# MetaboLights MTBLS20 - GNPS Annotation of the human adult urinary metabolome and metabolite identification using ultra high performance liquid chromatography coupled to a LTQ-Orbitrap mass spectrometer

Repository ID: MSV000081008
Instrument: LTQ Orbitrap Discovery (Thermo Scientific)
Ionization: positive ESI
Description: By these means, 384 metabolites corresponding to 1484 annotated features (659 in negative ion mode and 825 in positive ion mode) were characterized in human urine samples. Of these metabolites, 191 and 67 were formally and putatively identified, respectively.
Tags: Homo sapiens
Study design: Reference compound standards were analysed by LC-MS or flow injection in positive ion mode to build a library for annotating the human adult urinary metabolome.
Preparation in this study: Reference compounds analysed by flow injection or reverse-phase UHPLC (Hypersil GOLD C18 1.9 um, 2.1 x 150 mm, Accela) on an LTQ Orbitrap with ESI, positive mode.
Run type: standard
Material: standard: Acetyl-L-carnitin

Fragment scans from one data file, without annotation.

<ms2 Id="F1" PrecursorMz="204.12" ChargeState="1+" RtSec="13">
<peak_mz>60.08 85.03 144.10 145.05 204.12</peak_mz>
<y>11 321 16 143 999</y>
</ms2>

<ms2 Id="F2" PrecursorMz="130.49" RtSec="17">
<peak_mz>72.08 88.97 89.47 109.48 109.98 113.07 113.11 118.98 126.48</peak_mz>
<y>59 152 999 105 801 66 57 70 32</y>
</ms2>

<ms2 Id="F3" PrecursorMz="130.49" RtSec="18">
<peak_mz>68.95 69.63 72.08 80.47 86.04 87.09 87.28 88.13 88.97 89.47 100.23 100.87 109.98 113.14 125.39 130.49</peak_mz>
<y>103 37 54 122 48 45 34 31 163 999 35 37 113 39 33 83</y>
</ms2>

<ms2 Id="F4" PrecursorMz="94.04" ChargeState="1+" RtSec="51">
<peak_mz>53.02 62.02 67.02 73.53 82.54</peak_mz>
<y>60 149 255 999 343</y>
</ms2>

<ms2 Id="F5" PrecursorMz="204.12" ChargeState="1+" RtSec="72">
<peak_mz>80.47 85.03 144.10 145.05 169.50 189.27 193.59 201.33 204.12</peak_mz>
<y>65 999 53 448 90 129 55 67 270</y>
</ms2>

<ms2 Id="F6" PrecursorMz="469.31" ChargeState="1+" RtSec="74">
<peak_mz>115.94 142.16 155.41 169.50 181.29 193.51 197.89 200.39 201.33 254.89 268.99 299.18 321.18 321.90 325.20 343.21 434.72 458.73 469.31</peak_mz>
<y>11 10 12 46 12 15 11 13 37 12 13 19 17 101 101 14 13 16 999</y>
</ms2>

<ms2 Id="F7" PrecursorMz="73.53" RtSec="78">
<peak_mz>53.02 55.97 57.95 58.04 58.76 62.02 65.14 67.02 73.53</peak_mz>
<y>38 23 19 23 24 226 21 405 999</y>
</ms2>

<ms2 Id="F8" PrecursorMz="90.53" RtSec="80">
<peak_mz>51.65 53.55 54.40 54.55 56.11 56.29 57.07 63.50 68.09 70.01 77.43 79.00 79.02 80.47 81.51 83.77 90.51 90.53</peak_mz>
<y>54 52 52 50 56 67 57 96 67 999 59 122 324 192 63 61 784 163</y>
</ms2>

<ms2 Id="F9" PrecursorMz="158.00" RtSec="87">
<peak_mz>60.32 71.53 72.99 79.00 80.47 83.01 83.84 90.16 93.32 106.99 116.98 128.07 128.61 142.04</peak_mz>
<y>33 33 46 149 104 34 30 31 33 542 999 39 35 34</y>
</ms2>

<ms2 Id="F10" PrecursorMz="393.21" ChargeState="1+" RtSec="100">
<peak_mz>118.39 123.21 134.67 149.50 169.51 193.59 201.25 201.33 321.15 321.89 344.40 356.99 375.22 384.25 393.21</peak_mz>
<y>50 49 52 46 246 98 64 143 105 477 61 54 57 58 999</y>
</ms2>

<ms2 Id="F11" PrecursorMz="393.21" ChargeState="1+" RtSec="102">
<peak_mz>96.01 100.17 109.59 128.99 148.50 159.50 169.51 176.41 193.51 193.59 201.33 205.80 206.07 214.49 240.59 319.02 321.17 321.90 373.88 393.21</peak_mz>
<y>13 14 15 18 16 13 73 16 20 24 50 18 15 15 13 17 27 135 17 999</y>
</ms2>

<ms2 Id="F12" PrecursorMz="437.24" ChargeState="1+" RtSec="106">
<peak_mz>119.66 139.69 151.25 160.74 161.65 169.51 176.54 193.54 193.59 201.33 257.69 263.59 266.70 269.32 321.18 321.90 397.69 398.37 414.66 416.35 437.24</peak_mz>
<y>27 29 25 27 26 121 27 24 47 74 25 28 28 24 44 229 43 31 31 32 999</y>
</ms2>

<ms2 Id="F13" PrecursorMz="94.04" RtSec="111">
<peak_mz>53.02 62.02 67.02 73.53 82.54</peak_mz>
<y>66 137 277 999 317</y>
</ms2>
